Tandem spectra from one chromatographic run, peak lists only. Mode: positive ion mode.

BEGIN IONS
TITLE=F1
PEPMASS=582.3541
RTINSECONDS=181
87.0407 15
89.0557 39
133.0828 100
155.0973 13
164.1042 13
177.1117 35
199.1249 14
221.1333 15
243.1512 16
265.1416 11
337.1032 26
475.2964 12
579.1822 12
579.3309 24
END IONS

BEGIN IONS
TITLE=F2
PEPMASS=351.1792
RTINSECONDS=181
119.0840 25
121.1022 15
149.0430 17
195.0999 16
207.1000 20
235.0935 93
236.0967 24
293.1357 44
294.1349 15
307.2126 18
308.2084 19
333.2303 17
349.1619 87
349.1991 100
END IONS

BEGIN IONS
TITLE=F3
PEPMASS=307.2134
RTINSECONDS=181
121.0103 11
135.0773 8
137.0038 9
155.0188 26
171.0128 32
172.0100 14
181.0429 7
189.1158 7
223.1187 45
224.1202 9
239.1104 31
305.1340 46
305.1670 13
307.2097 100
END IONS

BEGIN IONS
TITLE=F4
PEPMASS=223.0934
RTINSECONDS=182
95.0444 8
114.9510 7
123.0794 10
137.0560 19
156.9934 8
177.0940 8
182.0385 8
195.1191 8
200.0996 67
201.0942 13
205.1098 11
207.1382 7
209.1030 12
223.0911 100
END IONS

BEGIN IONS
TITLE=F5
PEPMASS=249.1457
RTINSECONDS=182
123.1163 4
137.0542 3
158.0565 4
162.0538 4
166.0560 4
173.0907 4
178.0761 3
185.1395 3
194.1008 3
230.1231 6
233.1197 5
237.1164 3
242.1234 4
249.1460 100
END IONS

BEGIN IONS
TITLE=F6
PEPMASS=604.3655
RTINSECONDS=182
89.0546 20
133.0828 100
155.0973 36
177.1105 75
181.0518 25
199.1249 28
221.1362 31
232.1288 22
265.1689 23
277.1020 74
289.1410 23
337.1055 47
351.2120 46
365.1409 44
END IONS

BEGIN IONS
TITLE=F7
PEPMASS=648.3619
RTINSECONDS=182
89.0547 5
133.0853 7
177.1116 5
199.1194 4
221.1348 5
245.1395 3
276.1526 4
337.1053 43
338.1108 4
443.1967 5
637.3754 5
645.8838 5
646.3902 14
648.3619 100
END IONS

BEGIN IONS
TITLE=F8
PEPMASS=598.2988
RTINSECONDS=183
125.0569 6
184.0728 89
185.0714 7
281.1363 7
291.0842 7
337.1035 15
338.1084 6
400.2017 10
595.2295 7
595.2861 8
595.3508 20
595.3900 9
596.3589 6
598.3022 100
END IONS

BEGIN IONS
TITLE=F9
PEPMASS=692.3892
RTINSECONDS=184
133.0836 8
144.0737 4
169.0900 3
177.0914 4
177.1120 8
227.1397 3
285.1364 5
351.2068 5
365.1935 5
379.2103 4
689.3672 5
689.9068 9
690.4103 6
692.3860 100
END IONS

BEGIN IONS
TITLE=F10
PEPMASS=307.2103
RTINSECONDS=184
137.0011 13
153.0005 38
155.0183 14
156.0576 10
171.0140 76
223.1193 66
225.1193 10
239.1087 38
240.1110 14
246.1315 13
251.2004 10
305.1391 13
305.1709 14
307.2111 100
END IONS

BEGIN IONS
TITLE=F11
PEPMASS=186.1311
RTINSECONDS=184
79.0170 5
93.0317 5
95.0142 3
127.0892 6
145.1032 12
163.1132 100
164.1149 6
165.1087 4
181.1245 98
182.1265 7
186.1295 24
END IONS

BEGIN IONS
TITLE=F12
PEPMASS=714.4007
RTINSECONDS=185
89.0544 7
177.1087 4
232.1270 4
254.1452 5
261.1495 4
265.1498 4
369.2243 4
403.2094 4
405.1920 5
711.3657 5
711.4203 4
711.9191 6
712.4278 7
714.3992 100
END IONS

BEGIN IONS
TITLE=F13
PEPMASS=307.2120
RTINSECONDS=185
137.0054 14
153.0020 14
155.0128 19
171.0128 40
172.0135 6
223.0754 6
223.1172 52
224.1183 8
239.1109 20
240.1165 8
245.1501 7
251.1981 19
305.1393 25
307.2131 100
END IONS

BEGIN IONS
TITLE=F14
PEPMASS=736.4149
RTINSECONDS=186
81.0296 8
133.0820 13
291.1599 6
337.1105 11
367.1702 7
391.2158 13
395.2309 6
453.2670 6
467.2873 8
632.6656 7
733.3130 6
733.9451 16
734.4523 10
736.4114 100
END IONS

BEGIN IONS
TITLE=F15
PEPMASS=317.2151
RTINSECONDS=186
95.0820 6
109.0989 7
142.0581 6
149.0232 21
149.0572 100
150.0611 14
155.1043 20
163.1108 7
233.1197 37
234.1205 7
271.2126 6
299.2044 21
300.2031 7
317.2120 10
END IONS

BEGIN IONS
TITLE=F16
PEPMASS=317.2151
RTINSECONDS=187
105.0301 11
109.0977 9
149.0277 14
149.0572 100
150.0625 18
155.1066 13
156.1041 7
163.1136 14
233.1177 33
255.2135 11
299.2036 22
315.1821 7
315.2331 8
317.2175 14
END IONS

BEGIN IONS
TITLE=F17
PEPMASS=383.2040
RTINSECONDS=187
123.0381 34
137.0928 11
167.0665 21
183.1034 8
214.0710 7
225.1094 13
267.1545 7
303.1906 7
363.1743 7
363.2117 11
365.1993 12
381.1876 35
381.2206 48
383.2045 100
END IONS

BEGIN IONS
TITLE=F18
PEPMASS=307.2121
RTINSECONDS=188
135.0770 5
137.0054 4
153.0034 13
155.0183 8
171.0122 31
172.0106 5
223.1172 36
224.1197 8
239.1132 26
240.1179 6
291.1956 8
305.1358 12
305.1695 4
307.2131 100
END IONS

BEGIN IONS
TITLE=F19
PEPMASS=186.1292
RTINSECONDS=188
93.0327 6
127.0908 11
145.1014 15
146.1016 4
163.1136 100
164.1179 5
181.1248 69
182.1269 6
186.1302 19
END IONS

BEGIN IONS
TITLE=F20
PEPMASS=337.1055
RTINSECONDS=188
109.0651 1
121.0630 1
131.0681 1
153.0384 1
155.1064 1
200.0998 1
217.0821 1
251.1461 1
303.1163 1
335.1067 2
335.1448 5
335.1826 11
335.2174 2
337.1054 100
END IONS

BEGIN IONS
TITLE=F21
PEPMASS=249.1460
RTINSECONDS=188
109.0969 5
125.0930 3
143.0019 4
149.0998 3
151.0459 4
162.0777 3
165.0289 3
181.0999 5
200.1004 3
203.1074 4
229.0365 3
229.1149 4
230.0999 3
249.1467 100
END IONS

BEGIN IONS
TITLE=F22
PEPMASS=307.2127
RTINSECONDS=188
119.0795 10
152.9977 11
155.0167 11
171.0140 62
172.0132 20
223.1176 56
224.1193 23
225.1195 11
239.1135 45
240.1125 10
251.2007 10
291.2054 11
305.1446 10
307.2114 100
END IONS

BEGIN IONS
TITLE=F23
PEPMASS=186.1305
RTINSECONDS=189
75.0217 9
79.0168 5
93.0314 7
107.0500 5
121.0666 5
127.0909 10
145.1016 17
163.1136 100
164.1137 8
181.1240 95
182.1278 10
186.1314 24
END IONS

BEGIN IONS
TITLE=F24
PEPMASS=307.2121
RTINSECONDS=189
121.0092 9
137.0550 7
139.0225 8
143.0891 7
152.9999 9
155.0143 13
171.0130 58
223.1180 42
224.1192 9
239.1138 36
240.1174 8
290.2077 10
305.1720 25
307.2112 100
END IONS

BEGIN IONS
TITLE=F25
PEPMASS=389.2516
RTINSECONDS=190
147.1093 3
191.1067 3
251.0695 3
279.0930 3
279.2380 4
287.0711 4
293.2092 3
333.2235 3
337.1061 5
338.1157 4
354.2605 3
369.2668 3
387.2440 4
389.2521 100
END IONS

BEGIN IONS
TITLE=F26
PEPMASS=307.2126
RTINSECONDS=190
121.0125 6
121.0982 6
125.0913 4
137.0091 7
153.0006 13
155.0178 16
171.0116 43
172.0123 5
223.1176 50
239.1130 29
240.1083 8
251.1951 5
305.1712 16
307.2132 100
END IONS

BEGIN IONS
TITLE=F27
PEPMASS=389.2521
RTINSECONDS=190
143.1030 3
171.1186 4
173.0861 3
211.1809 2
214.9955 2
233.0790 4
299.1051 5
308.1722 2
337.1089 3
358.0983 3
373.2050 3
387.1782 8
387.2308 4
389.2513 100
END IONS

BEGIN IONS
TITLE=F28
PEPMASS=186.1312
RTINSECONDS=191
75.0203 6
79.0161 8
93.0335 6
121.0665 3
127.0904 10
145.1012 16
163.1129 100
164.1149 8
181.1243 72
182.1282 5
186.1294 19
END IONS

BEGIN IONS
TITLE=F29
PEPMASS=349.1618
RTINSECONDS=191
135.1222 3
171.0137 5
185.0927 3
207.0985 5
223.1121 4
279.1214 2
285.0693 3
291.1541 3
307.2073 6
333.1875 2
347.1146 4
347.1474 5
347.1810 14
349.1624 100
END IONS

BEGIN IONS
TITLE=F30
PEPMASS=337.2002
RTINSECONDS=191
139.0720 2
143.0706 2
167.1071 3
172.0548 1
223.0965 2
241.1645 2
265.1351 2
303.1970 2
319.1548 1
319.1907 3
320.2070 2
335.1831 15
335.2438 4
337.1989 100
END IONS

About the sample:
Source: Homo sapiens
MS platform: maXis
Study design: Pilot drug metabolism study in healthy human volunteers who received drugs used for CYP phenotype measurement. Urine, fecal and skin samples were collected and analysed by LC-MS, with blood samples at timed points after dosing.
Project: DrugMetabolism
Keywords: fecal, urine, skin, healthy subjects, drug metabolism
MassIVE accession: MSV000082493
